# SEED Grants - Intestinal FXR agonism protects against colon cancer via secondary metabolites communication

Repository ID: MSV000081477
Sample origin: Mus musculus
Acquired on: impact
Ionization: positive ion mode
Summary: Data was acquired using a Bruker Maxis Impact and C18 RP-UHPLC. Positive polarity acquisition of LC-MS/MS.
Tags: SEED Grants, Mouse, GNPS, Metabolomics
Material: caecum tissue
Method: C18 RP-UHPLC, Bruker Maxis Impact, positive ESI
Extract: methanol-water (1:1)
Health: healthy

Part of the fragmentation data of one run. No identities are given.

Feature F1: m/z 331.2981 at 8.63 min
-----
83.0591 ... 49
97.9351 ... 53
105.0314 ... 43
119.0855 ... 81
142.8706 ... 46
149.0551 ... 114
172.9556 ... 54
173.1330 ... 63
191.8653 ... 52
192.1056 ... 53
195.1055 ... 68
195.8730 ... 56
197.1153 ... 47
218.8654 ... 104
220.8840 ... 97
316.2967 ... 999
-----

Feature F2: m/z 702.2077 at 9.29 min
-----
167.0561 ... 160
223.0615 ... 465
225.0408 ... 404
266.9978 ... 112
281.0486 ... 127
285.0088 ... 300
299.0591 ... 636
300.0578 ... 161
301.0548 ... 118
303.0134 ... 118
355.0665 ... 999
356.0692 ... 369
357.0645 ... 145
359.0262 ... 539
360.0280 ... 228
371.0992 ... 283
373.0851 ... 124
429.0847 ... 273
-----

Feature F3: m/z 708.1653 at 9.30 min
-----
176.0676 ... 49
223.0611 ... 118
225.0565 ... 78
285.0373 ... 56
299.0591 ... 53
301.0614 ... 84
355.0694 ... 85
356.0657 ... 83
357.0624 ... 191
358.0675 ... 102
360.0634 ... 62
361.0204 ... 100
362.0247 ... 63
373.0961 ... 50
374.0731 ... 80
430.0811 ... 53
506.1035 ... 49
708.1616 ... 999
-----

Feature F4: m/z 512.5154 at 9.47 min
-----
139.9407 ... 32
186.9241 ... 46
224.0365 ... 33
233.1911 ... 41
244.8418 ... 31
275.0189 ... 49
343.1645 ... 31
512.5151 ... 999
-----

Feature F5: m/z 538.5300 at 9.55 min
-----
98.9605 ... 41
123.0763 ... 35
175.0829 ... 38
184.8874 ... 43
195.0961 ... 34
209.0463 ... 44
237.1008 ... 32
253.0412 ... 57
258.2190 ... 33
279.1897 ... 35
282.2736 ... 173
300.2881 ... 74
355.2770 ... 45
405.0039 ... 32
430.7332 ... 39
438.7274 ... 41
475.4671 ... 39
538.5298 ... 999
-----

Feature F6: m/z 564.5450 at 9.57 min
-----
149.0136 ... 34
184.8896 ... 73
197.1046 ... 35
218.9128 ... 37
230.1240 ... 39
255.1044 ... 37
262.2532 ... 35
281.2878 ... 57
282.2744 ... 105
284.8106 ... 38
300.2945 ... 56
309.3247 ... 39
310.3046 ... 79
311.3137 ... 49
346.7964 ... 35
383.1511 ... 34
399.1706 ... 35
564.5436 ... 999
-----

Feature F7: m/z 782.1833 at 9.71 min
-----
223.0609 ... 100
225.0436 ... 109
285.0060 ... 136
287.0050 ... 71
299.0590 ... 78
300.0598 ... 105
301.0574 ... 101
342.0157 ... 129
355.0684 ... 231
356.0668 ... 188
357.0641 ... 296
358.0587 ... 119
359.0624 ... 122
373.1028 ... 91
374.0861 ... 66
375.0932 ... 80
598.5590 ... 113
782.1829 ... 999
-----

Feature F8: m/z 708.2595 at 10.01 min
-----
173.0432 ... 18
333.0622 ... 49
433.1186 ... 45
651.2024 ... 77
653.2018 ... 84
667.2323 ... 999
667.7316 ... 83
668.2382 ... 504
668.7298 ... 62
669.2310 ... 592
669.7305 ... 23
670.2333 ... 148
671.2221 ... 58
672.2018 ... 24
685.2484 ... 84
686.2338 ... 37
687.2462 ... 49
708.2539 ... 52
-----

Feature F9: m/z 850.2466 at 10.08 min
-----
167.0547 ... 120
223.0614 ... 139
225.0396 ... 63
281.0496 ... 116
285.0055 ... 206
299.0601 ... 427
300.0632 ... 66
341.0136 ... 117
355.0674 ... 999
356.0651 ... 305
357.0612 ... 127
359.0251 ... 436
360.0264 ... 121
371.0991 ... 288
373.0807 ... 130
429.0884 ... 199
430.0882 ... 70
445.1176 ... 145
-----

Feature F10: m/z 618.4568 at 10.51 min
-----
176.0650 ... 124
267.9373 ... 98
268.8172 ... 90
337.0985 ... 79
352.9444 ... 180
393.9594 ... 197
411.9873 ... 132
413.9775 ... 94
455.9832 ... 241
457.9866 ... 135
475.9842 ... 225
477.9924 ... 381
495.9948 ... 103
540.0011 ... 999
540.1006 ... 95
558.0089 ... 255
560.4949 ... 743
561.5038 ... 219
-----

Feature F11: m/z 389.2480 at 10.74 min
-----
188.0437 ... 77
236.1129 ... 62
240.1062 ... 53
296.0701 ... 57
374.2068 ... 58
387.2307 ... 390
389.2466 ... 999
-----

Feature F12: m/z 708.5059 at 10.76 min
-----
439.1994 ... 142
495.2638 ... 898
496.2602 ... 192
497.2734 ... 49
551.3239 ... 999
551.3972 ... 51
552.3270 ... 332
553.3383 ... 81
607.3846 ... 858
608.3884 ... 412
609.3989 ... 80
663.4462 ... 668
664.4468 ... 251
665.4583 ... 44
688.4557 ... 39
706.1445 ... 130
706.4690 ... 110
706.8044 ... 133
-----

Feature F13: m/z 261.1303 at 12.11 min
-----
81.0698 ... 50
110.0870 ... 52
123.0397 ... 44
124.0892 ... 67
131.0498 ... 44
134.0961 ... 44
136.0812 ... 78
137.1059 ... 45
145.0635 ... 54
149.0616 ... 59
161.0817 ... 109
161.1035 ... 92
164.1080 ... 89
174.0630 ... 56
177.1171 ... 45
218.1238 ... 57
219.1235 ... 82
261.1310 ... 999
-----

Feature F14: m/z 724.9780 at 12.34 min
-----
582.0113 ... 90
599.9315 ... 28
602.0165 ... 59
637.9500 ... 37
639.9521 ... 25
663.9507 ... 34
681.9532 ... 128
682.9586 ... 30
683.9511 ... 206
684.9537 ... 39
685.9583 ... 56
701.9622 ... 999
702.9637 ... 94
703.9575 ... 495
704.9659 ... 51
711.9554 ... 151
713.9619 ... 78
724.9751 ... 59
-----

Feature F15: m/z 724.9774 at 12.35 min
-----
136.0740 ... 27
559.0635 ... 30
560.9941 ... 35
582.0146 ... 184
602.0209 ... 38
661.9567 ... 25
663.9368 ... 50
681.9623 ... 156
683.9491 ... 158
685.9476 ... 90
701.9608 ... 999
702.9664 ... 125
703.9601 ... 504
704.9716 ... 97
711.9496 ... 161
713.9542 ... 50
714.9507 ... 27
724.9747 ... 62
-----

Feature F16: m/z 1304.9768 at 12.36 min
-----
264.8694 ... 17
582.0101 ... 16
602.0162 ... 16
622.0384 ... 23
663.9474 ... 21
683.9558 ... 186
684.9540 ... 32
685.9437 ... 68
686.9438 ... 20
701.9617 ... 999
702.9673 ... 217
703.9575 ... 406
704.9663 ... 49
711.9598 ... 121
713.9518 ... 40
724.9841 ... 20
1209.6093 ... 16
1304.9705 ... 228
-----

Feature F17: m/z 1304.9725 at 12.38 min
-----
582.0249 ... 26
602.0125 ... 19
622.0291 ... 28
663.9550 ... 18
681.9521 ... 27
682.9523 ... 18
683.9504 ... 191
685.9517 ... 84
701.8861 ... 17
701.9621 ... 999
702.9664 ... 146
703.9581 ... 434
704.9604 ... 45
711.9553 ... 79
712.9625 ... 24
713.9501 ... 62
1248.9872 ... 17
1304.9719 ... 199
-----
